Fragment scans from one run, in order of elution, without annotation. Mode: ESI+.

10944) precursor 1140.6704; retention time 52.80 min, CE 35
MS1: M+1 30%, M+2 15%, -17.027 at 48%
mass|Height
1010.6077|38
1011.6833|30
1053.6055|27
1054.6445|32
1081.6172|999
1082.6051|937
1083.5620|37
1111.6608|31
1112.6594|28
1121.6130|349
1122.6154|374

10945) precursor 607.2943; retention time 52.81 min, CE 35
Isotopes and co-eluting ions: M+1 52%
mass|Height
395.2098|84
547.2783|999
548.2921|287
575.2476|68
579.3355|31

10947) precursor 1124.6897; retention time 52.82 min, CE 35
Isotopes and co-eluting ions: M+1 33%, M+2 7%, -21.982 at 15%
mass|Height
864.5383|22
994.5568|26
995.6189|68
1038.6926|34
1065.6515|296
1066.6201|999
1067.5837|69
1096.6919|33
1105.7573|77
1106.6501|216

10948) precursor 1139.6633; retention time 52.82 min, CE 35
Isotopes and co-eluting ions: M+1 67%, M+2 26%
mass|Height
1010.5918|40
1053.5706|33
1081.6118|999
1082.6525|74
1111.5546|26
1121.6343|381
1122.7209|31

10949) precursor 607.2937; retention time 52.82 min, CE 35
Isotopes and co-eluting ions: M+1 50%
mass|Height
395.2598|66
547.3569|999
548.3447|289
575.3638|55
576.3210|20
579.3416|30

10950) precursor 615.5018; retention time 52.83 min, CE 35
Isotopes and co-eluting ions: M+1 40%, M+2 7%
mass|Height
259.2529|36
317.3629|47
333.1923|46
335.2995|67
337.4174|75
339.4095|85
353.2708|35
357.2301|39
371.2430|36
385.4310|34
389.3568|32
447.3891|33
449.3515|33
475.4347|41
477.3757|39
489.4427|60
491.4166|66
503.4897|63
505.5219|138
517.4630|136
523.5211|291
531.4673|82
541.4362|200
545.4057|61
557.5072|49
559.6133|58
579.2748|36
597.4502|999

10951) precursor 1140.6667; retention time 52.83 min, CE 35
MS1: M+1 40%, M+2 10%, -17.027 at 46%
mass|Height
1010.5195|34
1011.4941|39
1053.5054|20
1054.6866|33
1081.6265|705
1082.6060|999
1083.5994|50
1112.6855|31
1121.6194|227
1122.6423|424

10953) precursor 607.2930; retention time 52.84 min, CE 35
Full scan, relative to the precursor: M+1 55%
mass|Height
395.3282|59
547.3375|999
548.4077|266
575.2418|58
579.2548|26

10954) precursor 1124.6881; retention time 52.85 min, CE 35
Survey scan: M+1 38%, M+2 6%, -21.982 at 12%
mass|Height
863.4557|23
994.5656|50
995.6427|76
1038.6842|39
1065.6438|493
1066.6298|999
1067.6213|68
1096.7833|29
1105.8114|147
1106.6980|239

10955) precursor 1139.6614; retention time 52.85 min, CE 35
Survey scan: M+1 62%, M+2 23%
mass|Height
1010.5872|39
1053.6002|28
1081.5619|999
1082.6089|88
1111.5366|30
1121.6267|408
1122.6418|27

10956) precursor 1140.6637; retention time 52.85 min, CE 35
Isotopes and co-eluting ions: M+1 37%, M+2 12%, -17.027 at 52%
mass|Height
914.5138|21
1010.5693|40
1011.6052|43
1053.6650|26
1054.7959|32
1081.6412|979
1082.6016|999
1083.6339|38
1111.6771|32
1112.6655|23
1121.6074|369
1122.6326|407

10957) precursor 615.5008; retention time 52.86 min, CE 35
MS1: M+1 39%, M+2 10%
mass|Height
243.2506|37
261.2378|42
287.2922|36
301.2388|34
315.2328|39
335.3264|105
337.1586|95
339.3929|80
389.3537|40
391.3308|35
417.2169|44
421.3844|37
449.3456|35
475.4363|40
489.3918|62
491.4268|64
503.4142|66
505.4393|122
517.5110|87
523.3589|331
531.4973|106
541.5363|228
545.2859|54
557.5132|37
559.3044|58
561.5411|34
579.4891|62
597.4699|999

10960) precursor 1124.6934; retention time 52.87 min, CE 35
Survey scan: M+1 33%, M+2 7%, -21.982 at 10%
mass|Height
994.5895|49
995.5989|72
1037.8416|21
1038.7101|45
1065.6929|659
1066.6567|999
1067.5986|68
1095.7041|22
1096.6129|36
1105.8083|181
1106.6685|226
1107.6992|24

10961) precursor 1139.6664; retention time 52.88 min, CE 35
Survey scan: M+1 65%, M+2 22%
mass|Height
1010.5040|41
1053.5928|26
1081.5637|999
1082.5988|97
1111.6168|27
1121.5792|379
1122.6047|34

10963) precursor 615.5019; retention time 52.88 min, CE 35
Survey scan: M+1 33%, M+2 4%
mass|Height
261.2357|62
269.2900|40
311.3735|41
315.2449|43
317.3507|56
335.3445|89
337.3790|87
339.2917|53
357.3768|46
385.4442|58
389.3252|40
417.3895|42
425.4609|48
449.1904|44
489.3038|59
491.3488|68
503.2397|63
505.4570|122
517.4359|92
522.8829|40
523.5072|326
531.4703|102
541.4449|185
545.3869|77
559.5430|101
579.5176|58
596.8804|115
597.4916|999

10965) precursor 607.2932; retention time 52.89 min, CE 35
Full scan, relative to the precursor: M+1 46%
mass|Height
395.2640|37
547.3293|999
548.3223|269
575.3107|64
579.2575|25

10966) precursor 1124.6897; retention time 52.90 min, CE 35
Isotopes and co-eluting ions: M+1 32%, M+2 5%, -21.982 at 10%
mass|Height
864.4709|20
994.5967|45
995.6475|78
1037.7336|21
1038.6333|29
1065.7856|615
1066.6935|999
1067.7009|75
1095.6790|22
1096.8043|37
1105.6241|125
1106.6295|270
1107.6072|25

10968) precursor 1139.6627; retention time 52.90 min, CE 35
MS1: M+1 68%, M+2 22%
mass|Height
1010.6146|36
1053.5901|33
1081.6117|999
1082.7869|55
1111.5632|28
1121.6451|370
1122.5878|25

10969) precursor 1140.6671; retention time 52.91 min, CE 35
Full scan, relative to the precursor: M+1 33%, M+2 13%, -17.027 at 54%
mass|Height
1010.5366|46
1011.5564|39
1053.6932|24
1054.5966|36
1081.5974|988
1082.6050|999
1083.6003|46
1111.5623|20
1121.6152|352
1122.6429|419

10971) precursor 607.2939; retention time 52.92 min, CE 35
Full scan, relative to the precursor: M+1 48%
mass|Height
395.2179|25
547.2833|999
548.3293|249
575.3085|55

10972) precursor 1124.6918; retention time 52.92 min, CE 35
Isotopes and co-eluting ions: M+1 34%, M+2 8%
mass|Height
864.4265|31
994.5717|29
995.5835|86
1038.6527|52
1065.7681|410
1066.6490|999
1067.7294|75
1096.6558|45
1105.8756|86
1106.7097|267
1107.6826|21

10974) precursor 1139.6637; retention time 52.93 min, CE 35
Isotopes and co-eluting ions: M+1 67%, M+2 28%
mass|Height
1010.4711|41
1053.5623|26
1081.5725|999
1082.5737|97
1111.6965|26
1121.6350|364
1122.6267|33

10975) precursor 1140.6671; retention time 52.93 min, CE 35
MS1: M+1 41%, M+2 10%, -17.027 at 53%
mass|Height
1010.6001|40
1011.6858|24
1053.7015|27
1054.6334|23
1081.6503|999
1082.6184|680
1083.6898|24
1111.7190|28
1121.6191|365
1122.6521|259

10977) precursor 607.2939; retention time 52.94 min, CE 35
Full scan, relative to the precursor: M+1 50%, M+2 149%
mass|Height
395.3488|22
547.2653|999
548.3085|246
575.3336|57
579.3178|23

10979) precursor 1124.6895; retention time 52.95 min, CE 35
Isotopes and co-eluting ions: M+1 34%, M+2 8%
mass|Height
864.5698|20
994.6394|59
995.6809|79
1037.7074|27
1038.6812|39
1065.6147|735
1066.6128|999
1067.6213|41
1095.6403|32
1096.6418|37
1105.6503|155
1106.6842|237

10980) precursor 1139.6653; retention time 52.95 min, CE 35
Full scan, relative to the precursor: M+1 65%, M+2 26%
mass|Height
1010.6444|42
1053.5760|34
1081.6213|999
1082.5833|83
1111.5911|28
1121.5840|372
1122.6146|42

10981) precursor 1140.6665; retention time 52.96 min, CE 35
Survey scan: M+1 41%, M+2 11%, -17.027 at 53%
mass|Height
1010.6555|40
1011.6912|27
1053.6414|27
1054.6736|21
1081.6382|999
1082.6390|646
1111.7183|26
1121.6316|353
1122.6475|279

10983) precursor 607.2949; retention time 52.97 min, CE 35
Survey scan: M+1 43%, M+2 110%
mass|Height
395.3336|22
547.2977|999
548.3269|260
575.3419|55
579.2962|26

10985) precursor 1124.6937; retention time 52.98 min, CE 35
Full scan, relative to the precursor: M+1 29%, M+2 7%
mass|Height
863.4968|21
994.6187|55
995.5925|71
1037.5996|23
1038.6592|44
1065.6517|744
1066.6084|999
1067.5786|63
1095.5906|33
1096.6693|36
1105.6271|162
1106.6267|268

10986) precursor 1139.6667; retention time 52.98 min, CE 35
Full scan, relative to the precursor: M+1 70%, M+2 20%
mass|Height
1010.5143|36
1053.6215|31
1081.5715|999
1082.7271|68
1111.6729|34
1121.6160|374
1122.7437|34

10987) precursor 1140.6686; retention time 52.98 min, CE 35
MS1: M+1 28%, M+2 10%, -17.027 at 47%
mass|Height
1010.5115|40
1011.6183|31
1053.5907|30
1054.6104|27
1081.6534|999
1082.6199|785
1083.5944|44
1111.5813|31
1121.6322|349
1122.6565|315

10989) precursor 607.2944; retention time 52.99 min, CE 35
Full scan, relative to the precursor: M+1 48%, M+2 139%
mass|Height
395.2744|25
473.3359|21
547.2827|999
548.3659|263
575.3217|52
579.3589|24

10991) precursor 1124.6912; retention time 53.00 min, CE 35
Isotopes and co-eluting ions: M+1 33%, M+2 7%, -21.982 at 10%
mass|Height
864.5206|21
994.6268|56
995.6719|70
1037.5889|23
1038.6494|46
1065.7026|707
1066.6711|999
1067.6466|70
1095.6719|28
1096.6301|43
1105.6320|141
1106.6669|262

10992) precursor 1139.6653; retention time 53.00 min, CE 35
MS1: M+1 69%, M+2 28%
mass|Height
1010.5369|46
1053.6729|37
1081.5410|999
1082.5737|63
1111.6127|24
1121.5979|403
1122.7418|23

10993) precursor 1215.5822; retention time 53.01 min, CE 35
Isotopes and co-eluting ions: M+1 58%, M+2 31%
mass|Height
608.4308|58
789.8604|278
799.4864|282
808.5359|195
853.5148|159
881.7357|359
899.5687|129
933.1982|83
963.0903|185
1005.0237|91
1017.8578|469
1048.8708|85
1094.8816|111
1101.7059|60
1122.6177|363
1123.6510|999
1141.8116|171
1157.9956|224
1171.9292|82
1184.6691|104
1196.0837|108
1197.0067|83
1197.6249|313

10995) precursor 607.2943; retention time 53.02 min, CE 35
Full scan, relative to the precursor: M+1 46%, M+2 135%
mass|Height
395.2143|23
547.2970|999
548.3807|275
575.3188|52
579.2967|26

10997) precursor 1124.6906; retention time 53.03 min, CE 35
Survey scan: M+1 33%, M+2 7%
mass|Height
864.4774|23
994.5800|60
995.5715|75
1037.7520|32
1038.7069|39
1065.6583|673
1066.6130|999
1067.5366|51
1095.7646|29
1096.6566|37
1105.6034|161
1106.6559|249

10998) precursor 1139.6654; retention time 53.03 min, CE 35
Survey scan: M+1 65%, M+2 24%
mass|Height
1010.5984|34
1053.5415|35
1081.6030|999
1082.7031|85
1111.6904|23
1121.6228|400
1122.7509|35

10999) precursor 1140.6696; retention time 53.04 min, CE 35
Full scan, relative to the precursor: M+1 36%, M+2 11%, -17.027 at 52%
mass|Height
1010.5621|47
1011.6774|28
1053.6677|28
1054.6002|24
1081.6075|999
1082.5967|823
1083.6135|56
1111.6632|26
1121.6409|398
1122.6704|363

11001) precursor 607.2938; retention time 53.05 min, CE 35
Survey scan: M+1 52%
mass|Height
395.2885|32
547.2889|999
548.2955|282
575.2221|66
579.3110|28

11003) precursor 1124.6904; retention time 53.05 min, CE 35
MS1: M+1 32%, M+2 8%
mass|Height
864.5601|22
994.6282|41
995.6212|73
1038.6168|35
1065.6683|509
1066.6154|999
1067.7325|60
1096.7321|40
1105.7163|131
1106.6716|237
1107.7236|21

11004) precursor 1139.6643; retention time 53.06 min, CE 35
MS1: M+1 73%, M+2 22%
mass|Height
1010.5659|48
1053.5875|33
1081.6265|999
1082.6348|80
1111.6310|29
1121.6073|399
1122.6599|36

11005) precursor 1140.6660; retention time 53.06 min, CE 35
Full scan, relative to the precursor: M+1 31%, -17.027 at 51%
mass|Height
1010.6047|35
1011.6897|43
1053.5702|24
1054.5854|39
1081.6472|710
1082.6436|999
1083.6191|68
1111.5358|24
1112.6357|36
1121.6711|220
1122.6410|440

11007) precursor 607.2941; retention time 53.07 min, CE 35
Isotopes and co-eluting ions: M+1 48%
mass|Height
395.2351|34
547.2794|999
548.3773|301
575.3087|58
579.3760|27

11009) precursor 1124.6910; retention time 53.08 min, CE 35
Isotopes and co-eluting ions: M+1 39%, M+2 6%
mass|Height
994.6442|60
995.6284|71
1037.7781|23
1038.7329|30
1065.6649|546
1066.6560|999
1067.7562|51
1095.5398|24
1096.7144|35
1105.6576|115
1106.6685|262

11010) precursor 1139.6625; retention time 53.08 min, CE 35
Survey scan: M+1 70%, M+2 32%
mass|Height
1010.5809|43
1053.5735|31
1081.5806|999
1082.5438|71
1111.6392|32
1121.6002|403
1122.5500|31

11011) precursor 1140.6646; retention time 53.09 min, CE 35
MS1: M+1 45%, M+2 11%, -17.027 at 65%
mass|Height
1010.6411|40
1011.6367|28
1053.6619|32
1054.5759|20
1081.6448|999
1082.6304|724
1083.5696|38
1111.5420|35
1112.6228|21
1121.6787|380
1122.6572|283

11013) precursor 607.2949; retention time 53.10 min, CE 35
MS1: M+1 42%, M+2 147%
mass|Height
395.2683|26
547.2961|999
548.3380|292
575.2855|62
579.2928|23

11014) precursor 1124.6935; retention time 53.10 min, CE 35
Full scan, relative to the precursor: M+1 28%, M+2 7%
mass|Height
994.5804|32
995.6078|63
1038.6235|39
1062.6359|23
1065.5852|318
1066.6011|999
1067.6914|45
1096.7450|37
1105.8503|99
1106.7024|224

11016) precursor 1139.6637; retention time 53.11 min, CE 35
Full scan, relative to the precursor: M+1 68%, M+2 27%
mass|Height
1010.6367|35
1053.5454|31
1081.5471|999
1082.6743|77
1111.6902|27
1121.6293|395
1122.6715|33

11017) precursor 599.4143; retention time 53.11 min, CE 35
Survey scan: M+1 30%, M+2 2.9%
mass|Height
207.1758|33
209.1607|51
221.1036|134
233.2104|55
259.1550|25
273.1854|26
281.2240|59
289.2706|22
299.3192|48
321.3592|21
359.3015|23
364.2654|42
365.1337|28
371.2343|23
373.3724|22
377.2564|46
391.2735|55
401.3213|24
415.4006|41
423.0770|28
441.2964|51
471.4647|22
489.4078|42
493.3369|34
507.3272|999
525.3098|29
563.4037|73
581.4560|333

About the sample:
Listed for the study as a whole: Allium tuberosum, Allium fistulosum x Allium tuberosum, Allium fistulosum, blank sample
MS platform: LTQ-FT (Thermo Fisher Scientific)
This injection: organism: Allium fistulosum; tissue: leaf; cultivar: Nissatonegi
Dataset: Comaparaive metabolite analysis of three Allium species
